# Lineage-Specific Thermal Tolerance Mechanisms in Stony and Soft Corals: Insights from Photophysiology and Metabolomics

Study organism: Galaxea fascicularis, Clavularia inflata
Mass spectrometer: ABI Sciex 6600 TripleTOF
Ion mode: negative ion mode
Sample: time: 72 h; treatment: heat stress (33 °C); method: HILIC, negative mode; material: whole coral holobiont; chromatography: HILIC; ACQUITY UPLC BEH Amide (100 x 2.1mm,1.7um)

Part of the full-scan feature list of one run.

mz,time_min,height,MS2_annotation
514.304,2.98,4.1e4,
464.313,2.99,2.4e6,C23H47NO6P-
913.578,2.99,3.2e5,
911.561,2.99,7.6e4,
912.563,2.99,3.5e4,
558.231,3.00,8.8e4,
885.546,3.00,3.7e4,
901.599,3.00,3.6e4,C44H91N2O12P2-
462.297,3.02,7.5e5,C23H45NO6P-
524.333,3.03,1.5e5,
450.296,3.03,7.1e4,C22H45NO6P-
602.299,3.04,1.3e5,
544.303,3.04,1.2e5,
436.282,3.05,3.3e6,C21H43NO6P-
530.204,3.05,8.3e4,
873.569,3.05,7.4e4,C42H87N2O12P2-
759.322,3.05,6.0e4,
558.330,3.06,3.7e5,
991.462,3.06,6.3e4,
959.643,3.06,4.2e4,
990.466,3.06,4.0e4,
544.350,3.07,1.7e5,
530.299,3.07,1.3e5,
508.338,3.07,6.6e4,
582.375,3.08,3.4e5,
596.425,3.08,4.4e4,
580.394,3.11,2.7e5,
641.500,3.11,1.8e5,
673.490,3.11,1.3e5,
71.014,3.11,6.2e4,
229.002,3.11,5.0e4,
578.377,3.11,3.8e4,
213.025,3.11,3.7e4,
568.396,3.12,1.4e6,
554.345,3.12,1.2e6,
494.359,3.12,1.4e5,
552.363,3.12,1.1e5,
1049.744,3.13,3.9e4,
480.308,3.14,6.2e5,
975.484,3.15,2.1e5,
